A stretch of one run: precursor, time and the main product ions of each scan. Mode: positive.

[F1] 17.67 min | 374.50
ions <- data.frame(mz = c(147.0793, 148.0831, 149.0209, 149.0860, 333.2726, 349.1365, 350.1381, 351.2115, 351.2980, 352.2314, 367.1871, 371.1154, 371.3022, 372.1144),
  I = c(999, 340, 170, 62, 59, 99, 62, 88, 67, 70, 156, 187, 62, 60))

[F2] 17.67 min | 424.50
ions <- data.frame(mz = c(59.0587, 147.0799, 385.3102, 402.3422, 403.3167, 407.1900, 408.2986, 409.2026, 409.2877, 411.3566, 414.1985, 415.2330, 417.2545, 419.3140),
  I = c(408, 985, 559, 672, 400, 421, 441, 414, 423, 970, 999, 589, 398, 408))

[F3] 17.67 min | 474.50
ions <- data.frame(mz = c(86.0950, 104.1057, 105.1091, 124.9994, 166.0627, 184.0725, 185.0759, 186.0760, 258.1104, 313.2746, 314.2787, 419.2570),
  I = c(81, 536, 63, 106, 55, 999, 267, 44, 95, 176, 48, 70))

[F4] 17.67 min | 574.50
ions <- data.frame(mz = c(104.1053, 184.0730, 441.0960, 496.3361, 509.2592, 518.3160, 525.2358, 534.2961, 559.2059, 560.3102, 561.3135, 568.3365, 569.3257, 570.3463),
  I = c(261, 249, 256, 999, 335, 505, 601, 295, 346, 708, 315, 522, 361, 297))

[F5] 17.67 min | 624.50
ions <- data.frame(mz = c(355.0731, 356.0726, 475.2231, 518.3238, 534.3001, 535.3051, 536.3002, 608.2329, 610.1891, 611.1831, 612.1804, 613.1931, 615.4338, 616.1721),
  I = c(181, 101, 163, 148, 999, 331, 145, 222, 500, 291, 197, 118, 96, 166))

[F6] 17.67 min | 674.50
ions <- data.frame(mz = c(147.0814, 341.0197, 349.1351, 355.0685, 387.0879, 429.0879, 475.2261, 518.3298, 534.2968, 535.2988, 536.3052, 584.3090, 616.1848, 667.1729),
  I = c(706, 119, 393, 98, 91, 115, 168, 101, 999, 364, 126, 144, 90, 94))

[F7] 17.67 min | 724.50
ions <- data.frame(mz = c(147.0819, 184.0738, 349.1384, 371.1200, 387.0940, 388.0965, 389.0964, 518.3302, 534.2981, 535.2982, 707.4151, 708.4293, 710.4057, 712.4492),
  I = c(293, 257, 296, 451, 999, 326, 133, 150, 919, 195, 152, 137, 149, 156))

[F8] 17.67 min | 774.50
ions <- data.frame(mz = c(184.0722, 414.2026, 518.3220, 534.2963, 535.2960, 737.4481, 756.5468, 758.5670, 759.5741, 760.2202, 760.5809, 761.5856),
  I = c(556, 44, 78, 332, 120, 47, 45, 999, 455, 45, 373, 167))

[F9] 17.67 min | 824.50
ions <- data.frame(mz = c(184.0724, 475.2211, 496.3344, 518.3207, 519.3209, 534.2941, 535.3017, 806.5660, 807.5670, 808.5811, 810.5909, 820.5227, 821.5275, 822.5352),
  I = c(147, 117, 130, 540, 189, 999, 330, 280, 148, 135, 171, 306, 153, 113))

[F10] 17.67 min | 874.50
ions <- data.frame(mz = c(475.2187, 496.3396, 518.3201, 519.3238, 534.2955, 535.2983, 536.2929, 584.3000, 796.5262, 851.3748, 853.4919, 858.5544, 861.5103, 868.4557),
  I = c(109, 81, 390, 105, 999, 298, 152, 54, 45, 48, 46, 47, 52, 81))

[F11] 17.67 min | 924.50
ions <- data.frame(mz = c(475.2271, 496.3376, 497.3469, 518.3267, 519.3308, 534.2985, 535.3054, 536.3021, 584.3105, 909.5927, 921.5113, 922.0244),
  I = c(113, 97, 64, 340, 103, 999, 277, 123, 70, 43, 42, 47))

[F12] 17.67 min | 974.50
ions <- data.frame(mz = c(475.2219, 496.3409, 497.3434, 518.3201, 519.3218, 534.2955, 535.2979, 536.2980, 616.1771, 617.1801, 955.6052, 959.5919, 964.3147, 965.3217),
  I = c(71, 741, 227, 426, 136, 999, 371, 145, 194, 94, 68, 63, 158, 126))

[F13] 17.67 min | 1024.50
ions <- data.frame(mz = c(475.2220, 496.3370, 518.3210, 519.3289, 534.2947, 535.3019, 536.2943, 584.3109, 1013.6545, 1014.6571, 1015.6515, 1016.6648, 1017.6829, 1018.6981),
  I = c(108, 136, 410, 143, 999, 340, 182, 47, 813, 479, 183, 80, 116, 65))

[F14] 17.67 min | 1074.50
ions <- data.frame(mz = c(475.2263, 496.3358, 518.3167, 519.3204, 534.2934, 535.2986, 536.2957, 584.3151, 1056.7349, 1057.6903, 1058.5179, 1060.1757, 1061.6804, 1063.6801),
  I = c(109, 83, 220, 66, 999, 292, 128, 52, 50, 52, 72, 61, 59, 77))

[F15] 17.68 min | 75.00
ions <- data.frame(mz = c(53.0009, 59.0482, 60.0485, 60.0796, 61.0284, 65.0386, 67.0524, 69.0428, 70.0626),
  I = c(100, 999, 80, 85, 147, 44, 60, 152, 46))

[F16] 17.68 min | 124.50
ions <- data.frame(mz = c(58.0643, 59.0482, 59.0702, 65.0370, 77.0376, 91.0541, 103.0542, 104.0596, 115.0555, 117.0704, 118.0854, 119.0853, 120.0882, 122.0966),
  I = c(408, 224, 149, 204, 190, 576, 108, 104, 157, 182, 679, 999, 145, 135))

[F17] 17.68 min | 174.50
ions <- data.frame(mz = c(77.0381, 105.0701, 107.0520, 115.0542, 121.0287, 135.0438, 149.0259, 158.0955, 158.1557, 161.0932, 162.1120, 163.0419, 170.0974, 171.1488),
  I = c(185, 206, 241, 242, 235, 481, 577, 196, 999, 223, 250, 208, 175, 169))

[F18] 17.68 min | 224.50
ions <- data.frame(mz = c(93.0687, 145.1006, 149.0228, 159.0653, 161.0942, 165.0534, 177.0540, 199.0971, 203.0627, 205.1571, 214.0883, 217.1669, 219.1724, 222.1130),
  I = c(254, 227, 999, 287, 215, 401, 195, 219, 195, 567, 221, 209, 244, 204))

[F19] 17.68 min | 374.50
ions <- data.frame(mz = c(119.0871, 147.0823, 148.0847, 149.0242, 149.0879, 259.1702, 333.2842, 335.2865, 349.1398, 351.2158, 363.1593, 367.1912, 371.1182, 371.2561),
  I = c(66, 999, 325, 167, 64, 60, 65, 88, 99, 99, 80, 114, 165, 57))

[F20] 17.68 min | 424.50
ions <- data.frame(mz = c(59.0607, 147.0807, 221.0855, 361.2964, 383.2818, 389.2791, 393.2874, 401.2899, 402.3353, 407.1876, 409.2837, 411.3578, 414.2022, 417.2690),
  I = c(701, 695, 392, 313, 383, 431, 319, 562, 421, 351, 569, 760, 999, 337))

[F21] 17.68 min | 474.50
ions <- data.frame(mz = c(86.0977, 104.1076, 105.1113, 125.0012, 166.0649, 184.0741, 185.0780, 258.1124, 313.2765, 419.2606),
  I = c(63, 327, 45, 97, 46, 999, 211, 72, 149, 52))

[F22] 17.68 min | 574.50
ions <- data.frame(mz = c(104.1081, 459.2526, 496.3437, 497.3461, 509.2697, 518.3246, 525.2424, 534.2950, 559.2040, 560.3138, 561.3271, 561.4885, 568.3375, 569.3334),
  I = c(221, 195, 921, 279, 251, 556, 395, 340, 195, 999, 376, 201, 637, 359))

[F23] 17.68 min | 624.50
ions <- data.frame(mz = c(221.0866, 355.0722, 475.2260, 496.3450, 518.3297, 534.3002, 535.3008, 536.2979, 608.2350, 610.1897, 611.1885, 612.1844, 616.1815, 617.1970),
  I = c(88, 323, 198, 89, 160, 999, 284, 131, 167, 523, 381, 216, 143, 99))

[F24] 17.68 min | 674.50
ions <- data.frame(mz = c(147.0817, 349.1389, 371.1206, 387.0907, 429.0879, 475.2207, 518.3264, 534.2985, 535.3027, 536.3005, 616.1732, 653.3474, 657.4282, 659.3926),
  I = c(420, 237, 75, 205, 89, 130, 136, 999, 213, 160, 95, 76, 81, 103))

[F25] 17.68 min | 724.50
ions <- data.frame(mz = c(147.0794, 184.0711, 349.1356, 350.1364, 371.1136, 387.0900, 388.0969, 389.0906, 475.2175, 496.3453, 518.3193, 534.2966, 535.2960, 697.2609),
  I = c(580, 261, 807, 147, 350, 966, 176, 132, 137, 120, 197, 999, 247, 230))

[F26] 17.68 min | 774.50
ions <- data.frame(mz = c(184.0732, 414.2007, 518.3196, 534.2943, 535.3007, 536.2990, 737.4516, 756.1281, 758.2279, 758.5668, 759.5724, 760.2171, 760.5765, 761.5766),
  I = c(546, 46, 61, 314, 95, 45, 63, 48, 48, 999, 448, 48, 345, 141))

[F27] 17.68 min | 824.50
ions <- data.frame(mz = c(184.0749, 518.3231, 519.3226, 534.2985, 535.2937, 536.2960, 806.5666, 807.5817, 808.5867, 810.6026, 811.6220, 820.5247, 821.5410, 822.5388),
  I = c(124, 416, 100, 999, 321, 122, 366, 109, 208, 133, 105, 418, 220, 149))

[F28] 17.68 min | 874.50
ions <- data.frame(mz = c(475.2277, 496.3487, 518.3236, 519.3264, 521.2507, 534.2988, 535.3068, 536.3063, 584.3124, 853.6093, 862.5657, 868.4585, 870.4773, 870.5482),
  I = c(102, 68, 342, 99, 56, 999, 307, 115, 63, 69, 65, 154, 75, 50))

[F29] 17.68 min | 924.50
ions <- data.frame(mz = c(475.2220, 496.3432, 518.3254, 519.3286, 534.2987, 535.3019, 536.3036, 906.2813, 907.4525, 913.4925, 916.3326, 917.3865, 922.0098, 922.5264),
  I = c(84, 83, 327, 85, 999, 284, 98, 74, 89, 84, 56, 58, 64, 66))

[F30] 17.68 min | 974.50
ions <- data.frame(mz = c(475.2256, 496.3409, 497.3416, 518.3261, 519.3277, 534.3019, 535.2948, 536.2955, 584.3129, 616.1792, 617.1821, 963.9324, 964.2999, 965.3099),
  I = c(71, 472, 145, 399, 92, 999, 387, 84, 60, 155, 81, 59, 202, 104))

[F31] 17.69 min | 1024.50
ions <- data.frame(mz = c(475.2231, 496.3384, 518.3205, 519.3273, 534.2961, 535.3010, 536.2941, 584.3164, 1013.6565, 1014.6632, 1015.6614, 1016.6671, 1017.6848, 1018.6968),
  I = c(62, 120, 387, 88, 999, 410, 114, 78, 676, 492, 142, 80, 175, 117))

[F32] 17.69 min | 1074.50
ions <- data.frame(mz = c(475.2217, 518.3189, 519.3228, 534.2949, 535.2960, 536.2924, 584.3121, 1053.6152, 1054.6443, 1055.6514, 1057.7041, 1059.6082, 1063.6775, 1064.6793),
  I = c(61, 271, 93, 999, 252, 122, 71, 58, 82, 85, 63, 68, 100, 120))

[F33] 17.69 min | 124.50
ions <- data.frame(mz = c(58.0657, 59.0504, 59.0726, 65.0391, 72.0812, 73.0653, 77.0394, 79.0542, 91.0553, 104.0627, 115.0534, 117.0703, 118.0856, 119.0862),
  I = c(475, 277, 111, 252, 112, 173, 260, 133, 635, 120, 218, 273, 412, 999))

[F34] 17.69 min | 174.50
ions <- data.frame(mz = c(55.0536, 91.0526, 93.0647, 102.0925, 105.0685, 117.0625, 133.0668, 135.0442, 145.0672, 149.0235, 158.0981, 158.1544, 163.0405, 172.1042),
  I = c(181, 215, 212, 261, 219, 208, 291, 402, 259, 691, 216, 999, 267, 179))

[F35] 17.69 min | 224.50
ions <- data.frame(mz = c(73.0636, 77.0368, 91.0536, 93.0687, 95.0846, 119.0488, 121.0618, 139.0699, 149.0212, 159.0651, 165.0529, 205.1556, 217.1064, 217.1580),
  I = c(253, 238, 390, 285, 271, 238, 257, 268, 999, 313, 414, 597, 336, 307))

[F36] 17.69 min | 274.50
ions <- data.frame(mz = c(57.0687, 149.0223, 150.0257, 205.0848, 256.2981, 257.2965, 270.3150),
  I = c(48, 999, 126, 68, 126, 44, 73))

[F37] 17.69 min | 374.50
ions <- data.frame(mz = c(119.0842, 147.0804, 148.0844, 149.0235, 149.0879, 259.1675, 335.2845, 349.1382, 351.2148, 352.2323, 365.2918, 367.1904, 371.1195, 371.2572),
  I = c(80, 999, 310, 154, 70, 66, 53, 130, 79, 80, 48, 142, 194, 56))

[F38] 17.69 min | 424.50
ions <- data.frame(mz = c(59.0596, 147.0801, 384.3199, 389.2645, 401.2953, 402.3260, 403.1449, 405.1581, 407.2057, 409.2841, 411.3598, 414.1980, 415.3168, 420.3383),
  I = c(734, 880, 383, 346, 448, 417, 377, 352, 370, 517, 858, 999, 350, 360))

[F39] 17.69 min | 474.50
ions <- data.frame(mz = c(86.0972, 104.1070, 124.9997, 166.0633, 184.0724, 185.0760, 258.1096, 313.2738, 314.2780, 419.2553),
  I = c(64, 320, 90, 41, 999, 202, 68, 148, 42, 55))

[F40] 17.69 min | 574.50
ions <- data.frame(mz = c(104.1064, 184.0732, 496.3381, 497.3478, 518.3191, 525.2397, 534.2992, 559.1996, 560.3099, 561.3129, 561.4872, 562.3093, 568.3402, 569.3417),
  I = c(219, 193, 902, 235, 352, 319, 200, 200, 999, 520, 178, 214, 330, 259))

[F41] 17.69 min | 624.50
ions <- data.frame(mz = c(355.0712, 475.2242, 518.3220, 534.3004, 535.3042, 536.3090, 608.2281, 610.1925, 611.1937, 612.1804, 613.1898, 615.4451, 616.1840, 618.4305),
  I = c(308, 155, 169, 999, 302, 157, 173, 500, 225, 210, 98, 131, 207, 97))

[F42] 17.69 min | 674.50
ions <- data.frame(mz = c(147.0799, 341.0185, 349.1364, 371.1217, 429.0864, 475.2179, 518.3135, 534.2980, 535.2977, 536.3000, 584.3200, 616.1770, 651.3669, 657.3567),
  I = c(677, 105, 466, 94, 123, 135, 100, 999, 350, 161, 146, 188, 101, 101))

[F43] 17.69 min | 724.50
ions <- data.frame(mz = c(147.0780, 184.0703, 349.1327, 371.1155, 387.0905, 388.0968, 389.0970, 475.2266, 534.2938, 535.2960, 536.2926, 584.3072, 706.5581, 719.2281),
  I = c(199, 327, 264, 391, 999, 264, 119, 140, 871, 237, 110, 115, 113, 169))

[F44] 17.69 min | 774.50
ions <- data.frame(mz = c(184.0732, 185.0732, 475.2127, 518.3298, 534.2935, 535.3021, 737.4572, 756.5532, 758.2320, 758.5646, 759.2201, 759.5676, 760.5757, 761.5895),
  I = c(539, 58, 43, 46, 286, 79, 48, 64, 43, 999, 47, 484, 357, 137))

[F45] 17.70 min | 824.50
ions <- data.frame(mz = c(184.0731, 496.3390, 518.3233, 519.3267, 534.2961, 535.2976, 536.2975, 806.5676, 807.5786, 808.5912, 810.5969, 811.6177, 820.5198, 821.5390),
  I = c(201, 342, 528, 160, 999, 318, 174, 226, 122, 219, 119, 162, 308, 181))

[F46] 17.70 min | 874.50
ions <- data.frame(mz = c(475.2120, 496.3300, 518.3188, 519.3383, 534.2918, 535.2957, 536.2971, 560.3130, 851.5396, 853.5241, 855.5465, 866.5330, 868.4517, 872.5090),
  I = c(71, 93, 263, 74, 999, 319, 118, 73, 68, 89, 71, 106, 96, 69))

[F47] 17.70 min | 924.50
ions <- data.frame(mz = c(496.3365, 518.3239, 519.3176, 534.2951, 535.2944, 536.2905, 560.3129, 584.3019, 627.5344, 901.6042, 908.2584, 913.2482, 917.9927, 918.5493),
  I = c(142, 271, 87, 999, 323, 115, 65, 60, 60, 53, 65, 67, 116, 102))

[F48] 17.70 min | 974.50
ions <- data.frame(mz = c(475.2212, 496.3372, 497.3436, 518.3234, 519.3257, 534.2993, 535.2975, 536.2934, 584.3144, 616.1775, 617.1799, 964.3017, 965.3069, 971.6337),
  I = c(63, 379, 128, 358, 121, 999, 333, 116, 51, 164, 74, 143, 100, 62))

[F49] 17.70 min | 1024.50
ions <- data.frame(mz = c(496.3434, 518.3172, 519.3208, 534.2953, 535.2979, 536.2965, 1012.6581, 1013.6559, 1014.6603, 1015.6429, 1016.6435, 1017.6824, 1018.6834, 1020.5928),
  I = c(75, 306, 101, 999, 318, 110, 68, 675, 358, 136, 66, 284, 142, 63))

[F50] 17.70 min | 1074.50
ions <- data.frame(mz = c(518.3252, 519.3318, 534.2993, 535.3051, 536.3065, 560.3244, 584.3271, 1055.6438, 1056.7051, 1058.5608, 1063.6666, 1067.6534, 1070.6328, 1071.6848),
  I = c(393, 85, 999, 316, 134, 133, 95, 114, 93, 161, 120, 84, 90, 84))

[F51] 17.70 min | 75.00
ions <- data.frame(mz = c(53.0020, 53.0392, 55.0554, 56.0484, 59.0497, 60.0502, 61.0402, 69.0463),
  I = c(107, 68, 46, 72, 999, 80, 101, 118))

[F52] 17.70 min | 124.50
ions <- data.frame(mz = c(58.0659, 59.0485, 59.0732, 65.0389, 77.0388, 79.0539, 91.0543, 93.0655, 103.0529, 115.0558, 117.0699, 118.0874, 119.0866, 121.0316),
  I = c(465, 161, 118, 238, 192, 121, 507, 117, 112, 262, 243, 437, 999, 122))

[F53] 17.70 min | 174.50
ions <- data.frame(mz = c(73.0651, 93.0655, 117.0590, 131.0823, 133.0673, 135.0441, 149.0241, 156.0802, 158.1016, 158.1542, 162.1177, 166.0865, 170.0947, 172.1114),
  I = c(269, 229, 214, 228, 251, 467, 562, 358, 191, 999, 296, 174, 233, 202))

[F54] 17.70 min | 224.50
ions <- data.frame(mz = c(146.0823, 149.0217, 159.0651, 163.0368, 165.0534, 201.1293, 203.0612, 205.1574, 207.1631, 212.1093, 214.0874, 217.1046, 219.1720, 220.1819),
  I = c(236, 999, 494, 212, 350, 253, 218, 847, 318, 241, 255, 295, 385, 367))

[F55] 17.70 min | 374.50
ions <- data.frame(mz = c(119.0832, 147.0797, 148.0836, 149.0233, 149.0853, 333.2809, 335.2856, 349.1345, 351.2059, 353.2235, 363.1556, 367.1887, 371.1121, 371.2512),
  I = c(62, 999, 300, 185, 61, 63, 63, 156, 68, 61, 71, 127, 136, 114))

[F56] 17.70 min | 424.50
ions <- data.frame(mz = c(59.0609, 147.0794, 385.3053, 387.2280, 402.3331, 403.1531, 407.1833, 408.2985, 409.2842, 410.1427, 411.3600, 412.3571, 414.1978, 415.2519),
  I = c(793, 959, 580, 396, 410, 452, 637, 397, 464, 331, 805, 333, 999, 316))

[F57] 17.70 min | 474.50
ions <- data.frame(mz = c(86.0969, 104.1070, 105.1107, 125.0011, 166.0651, 184.0737, 185.0779, 258.1131, 313.2771, 419.2582),
  I = c(67, 299, 46, 90, 43, 999, 167, 68, 147, 55))

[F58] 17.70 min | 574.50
ions <- data.frame(mz = c(104.1054, 496.3400, 497.3395, 501.2417, 518.3201, 521.2472, 525.2384, 560.3113, 561.3212, 562.3155, 563.3217, 568.3342, 569.3321, 570.3215),
  I = c(127, 512, 130, 329, 181, 141, 282, 999, 539, 208, 122, 295, 216, 132))

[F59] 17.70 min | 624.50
ions <- data.frame(mz = c(355.0718, 356.0698, 475.2197, 518.3169, 534.2952, 535.2949, 536.2934, 608.2239, 610.1799, 611.1799, 612.1854, 616.1758, 617.4534, 619.4118),
  I = c(306, 138, 169, 140, 999, 266, 130, 213, 468, 397, 234, 192, 131, 128))

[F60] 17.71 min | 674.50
ions <- data.frame(mz = c(147.0787, 349.1368, 350.1370, 387.0899, 429.0882, 430.0859, 475.2188, 534.2963, 535.2985, 536.3038, 584.3219, 616.1802, 653.4002, 657.3386),
  I = c(738, 378, 151, 98, 160, 101, 197, 999, 295, 206, 135, 106, 100, 106))

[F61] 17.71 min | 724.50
ions <- data.frame(mz = c(147.0800, 184.0726, 349.1323, 371.1178, 387.0924, 388.0946, 389.0939, 475.2165, 518.3237, 534.2967, 535.3016, 703.5715, 705.5925, 719.2369),
  I = c(288, 316, 376, 283, 999, 338, 186, 140, 177, 891, 237, 175, 166, 135))

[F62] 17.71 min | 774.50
ions <- data.frame(mz = c(184.0738, 185.0748, 518.3231, 534.2972, 535.2990, 737.4604, 756.5640, 758.2239, 758.5730, 759.2195, 759.5749, 760.2256, 760.5839, 761.5900),
  I = c(553, 45, 57, 193, 42, 46, 51, 64, 999, 47, 418, 40, 373, 135))

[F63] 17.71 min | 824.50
ions <- data.frame(mz = c(184.0756, 518.3239, 519.3204, 534.2975, 535.2972, 536.2995, 804.5525, 806.5770, 807.5717, 808.5840, 810.6028, 811.6104, 820.5319, 821.5370),
  I = c(232, 427, 126, 999, 340, 158, 151, 342, 205, 325, 197, 211, 717, 410))

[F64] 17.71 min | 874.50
ions <- data.frame(mz = c(475.2187, 518.3234, 519.3248, 534.2960, 535.2971, 536.2926, 544.3388, 560.3054, 855.5214, 856.5577, 858.5677, 860.4825, 868.4763, 874.4995),
  I = c(137, 302, 81, 999, 362, 150, 147, 118, 136, 74, 117, 131, 132, 84))

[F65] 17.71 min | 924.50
ions <- data.frame(mz = c(475.2179, 496.3373, 518.3230, 519.3129, 534.2934, 535.2959, 536.2989, 560.3142, 584.3137, 903.4929, 910.5468, 911.9343, 921.5208, 922.5486),
  I = c(72, 106, 330, 68, 999, 330, 152, 85, 126, 60, 72, 60, 134, 85))

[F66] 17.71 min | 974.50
ions <- data.frame(mz = c(496.3322, 497.3376, 518.3234, 519.3278, 534.2926, 535.2943, 536.3001, 560.3096, 616.1719, 617.1757, 964.3027, 965.3186, 966.2964, 970.1302),
  I = c(460, 135, 417, 121, 999, 367, 150, 86, 207, 117, 310, 120, 110, 87))

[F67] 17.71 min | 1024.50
ions <- data.frame(mz = c(475.2186, 496.3493, 518.3244, 519.3254, 534.2957, 535.2991, 536.2961, 560.3040, 1013.6534, 1014.6546, 1015.6804, 1017.7017, 1018.6909, 1022.6645),
  I = c(63, 83, 320, 105, 999, 314, 106, 105, 622, 438, 166, 247, 276, 68))

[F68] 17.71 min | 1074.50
ions <- data.frame(mz = c(475.2262, 518.3244, 534.2966, 535.2979, 536.2996, 560.3096, 584.3157, 1053.6323, 1054.5458, 1055.6431, 1056.6433, 1057.5560, 1059.5137, 1063.6796),
  I = c(74, 244, 999, 255, 115, 80, 96, 74, 90, 213, 145, 94, 109, 162))

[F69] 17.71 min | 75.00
ions <- data.frame(mz = c(53.0020, 59.0498, 60.0527, 60.0812, 61.0397, 69.0452, 70.0624, 72.0798),
  I = c(112, 999, 135, 52, 131, 177, 49, 43))

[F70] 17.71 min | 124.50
ions <- data.frame(mz = c(58.0661, 59.0500, 59.0740, 65.0396, 72.0803, 77.0393, 91.0540, 103.0537, 115.0550, 117.0695, 118.0862, 119.0862, 120.0883, 121.0299),
  I = c(528, 347, 110, 182, 119, 256, 529, 120, 129, 194, 504, 999, 109, 155))

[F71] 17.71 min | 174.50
ions <- data.frame(mz = c(105.0665, 107.0465, 117.0603, 130.0651, 133.0644, 135.0436, 135.0997, 149.0234, 157.0871, 158.0962, 158.1530, 159.0903, 159.1542, 170.0966),
  I = c(197, 211, 227, 263, 235, 473, 249, 659, 316, 237, 999, 203, 291, 214))

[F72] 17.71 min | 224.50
ions <- data.frame(mz = c(91.0542, 93.0691, 121.0641, 145.1031, 149.0228, 155.0702, 159.0650, 165.0519, 177.1259, 203.0647, 205.1580, 206.1632, 220.1862, 222.1163),
  I = c(178, 259, 201, 236, 999, 216, 373, 313, 184, 205, 542, 268, 347, 317))

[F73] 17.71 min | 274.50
ions <- data.frame(mz = c(121.0291, 149.0241, 150.0259, 201.0451, 205.0897, 256.3016, 270.3171),
  I = c(46, 999, 109, 44, 77, 146, 92))

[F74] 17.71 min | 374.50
ions <- data.frame(mz = c(119.0841, 147.0794, 148.0820, 149.0227, 335.2789, 347.2682, 349.1338, 351.2122, 365.2830, 367.1849, 368.1864, 371.1151, 371.2446, 372.1237),
  I = c(86, 999, 397, 188, 84, 73, 129, 88, 90, 182, 58, 211, 103, 63))

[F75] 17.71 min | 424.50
ions <- data.frame(mz = c(59.0594, 147.0775, 385.3074, 390.2624, 397.2795, 403.1421, 403.2334, 406.2819, 407.1902, 408.1906, 409.1911, 411.3515, 414.1937, 415.2389),
  I = c(974, 999, 360, 300, 284, 539, 395, 442, 703, 361, 317, 890, 841, 437))

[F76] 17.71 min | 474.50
ions <- data.frame(mz = c(86.0962, 104.1073, 125.0005, 166.0630, 184.0731, 185.0762, 258.1113, 313.2745, 314.2795, 339.2908, 419.2563),
  I = c(75, 384, 105, 53, 999, 235, 63, 173, 42, 45, 50))

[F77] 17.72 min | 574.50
ions <- data.frame(mz = c(441.1034, 496.3418, 497.3477, 501.2391, 502.2463, 518.3231, 525.2366, 559.2018, 560.3138, 561.3190, 562.3140, 563.3201, 568.3322, 569.3372),
  I = c(100, 200, 87, 272, 80, 118, 172, 106, 999, 420, 247, 145, 229, 95))

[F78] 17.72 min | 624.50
ions <- data.frame(mz = c(355.0678, 356.0726, 518.3249, 534.2917, 535.2986, 560.3102, 602.2928, 606.3600, 608.2306, 610.1812, 611.1785, 612.1760, 616.1729, 619.4847),
  I = c(282, 128, 135, 999, 279, 144, 147, 155, 215, 742, 438, 301, 218, 185))

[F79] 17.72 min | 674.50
ions <- data.frame(mz = c(147.0774, 341.0197, 349.1336, 387.0935, 429.0897, 475.2225, 534.2916, 535.2992, 536.2972, 616.1816, 655.3767, 657.3438, 660.4004, 672.3910),
  I = c(533, 118, 329, 131, 216, 191, 999, 215, 127, 135, 155, 149, 125, 180))

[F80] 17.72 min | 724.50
ions <- data.frame(mz = c(147.0776, 184.0721, 349.1342, 371.1176, 387.0931, 388.0912, 389.0898, 398.2243, 534.3005, 535.3082, 584.3100, 719.2664, 721.3833, 722.4603),
  I = c(222, 440, 190, 399, 999, 406, 161, 192, 978, 177, 162, 213, 280, 165))

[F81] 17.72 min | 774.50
ions <- data.frame(mz = c(184.0741, 534.2983, 535.3052, 737.4586, 754.5042, 756.5538, 757.5639, 758.2299, 758.5729, 759.2200, 759.5784, 760.5862, 761.4464, 761.5838),
  I = c(552, 195, 46, 59, 55, 46, 43, 67, 999, 52, 503, 382, 44, 149))

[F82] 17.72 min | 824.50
ions <- data.frame(mz = c(184.0740, 496.3418, 518.3215, 534.2967, 535.3019, 536.2978, 806.5699, 807.5764, 808.5867, 809.5911, 810.6029, 820.5307, 821.5303, 822.5374),
  I = c(248, 230, 603, 999, 248, 158, 366, 245, 288, 157, 267, 639, 354, 238))

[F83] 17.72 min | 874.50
ions <- data.frame(mz = c(387.0899, 518.3188, 534.2932, 535.2908, 536.2975, 544.3357, 560.3007, 584.3160, 853.4779, 856.5533, 858.5612, 860.4084, 863.5289, 869.4447),
  I = c(62, 311, 999, 341, 123, 122, 170, 104, 87, 81, 88, 119, 92, 109))

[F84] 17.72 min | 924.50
ions <- data.frame(mz = c(475.2253, 496.3423, 518.3204, 519.3353, 534.2961, 535.2996, 536.2963, 559.1968, 560.3132, 584.3093, 786.2554, 906.1910, 916.4736, 922.0383),
  I = c(102, 121, 338, 56, 999, 266, 98, 80, 164, 90, 55, 101, 73, 99))

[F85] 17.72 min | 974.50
ions <- data.frame(mz = c(475.2243, 496.3412, 518.3169, 519.3226, 534.2943, 535.2960, 536.2932, 544.3370, 560.3080, 616.1875, 617.1850, 951.4515, 964.2913, 965.2974),
  I = c(110, 330, 447, 110, 999, 334, 165, 86, 101, 167, 116, 121, 150, 118))

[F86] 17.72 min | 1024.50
ions <- data.frame(mz = c(496.3439, 518.3248, 534.2972, 535.2974, 536.2994, 560.3052, 1013.6533, 1014.6595, 1015.6655, 1015.9636, 1017.4991, 1017.6837, 1018.6793, 1021.5394),
  I = c(97, 344, 999, 302, 167, 127, 567, 414, 145, 75, 86, 421, 156, 75))

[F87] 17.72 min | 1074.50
ions <- data.frame(mz = c(518.3151, 519.3186, 534.2968, 535.2957, 560.3132, 1054.6528, 1054.8186, 1055.6505, 1058.5186, 1061.6105, 1062.3958, 1063.6543, 1064.6777, 1068.4886),
  I = c(280, 91, 999, 172, 132, 93, 86, 257, 93, 86, 101, 116, 94, 98))

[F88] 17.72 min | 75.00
ions <- data.frame(mz = c(51.0216, 53.0014, 55.0275, 55.0515, 59.0493, 60.0510, 60.0796, 61.0330, 69.0431, 70.0640, 72.0802, 73.0627),
  I = c(72, 102, 50, 45, 999, 100, 44, 127, 282, 74, 78, 67))

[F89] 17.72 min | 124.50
ions <- data.frame(mz = c(58.0641, 59.0483, 59.0710, 65.0380, 73.0637, 77.0368, 78.0436, 91.0521, 103.0543, 115.0543, 117.0669, 118.0847, 119.0840, 121.0266),
  I = c(779, 397, 222, 325, 200, 319, 121, 552, 212, 172, 160, 999, 969, 138))

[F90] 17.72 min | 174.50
ions <- data.frame(mz = c(77.0383, 91.0519, 93.0643, 102.0905, 103.0519, 105.0696, 115.0528, 119.0845, 130.0636, 133.0678, 134.0837, 135.0432, 149.0216, 158.1509),
  I = c(210, 212, 330, 316, 186, 269, 208, 256, 306, 190, 187, 450, 632, 999))

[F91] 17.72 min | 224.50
ions <- data.frame(mz = c(79.0546, 91.0545, 93.0705, 121.0661, 149.0245, 155.0729, 159.0659, 165.0536, 173.0880, 177.0556, 205.1613, 217.1080, 219.1808, 220.1823),
  I = c(146, 274, 169, 172, 999, 179, 243, 262, 168, 320, 468, 207, 224, 190))

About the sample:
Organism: Homo sapiens
Acquired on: TripleTOF 5600+
Method: SWATH positive mode
Material: serum
Clinical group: NASH without carcinoma
Title: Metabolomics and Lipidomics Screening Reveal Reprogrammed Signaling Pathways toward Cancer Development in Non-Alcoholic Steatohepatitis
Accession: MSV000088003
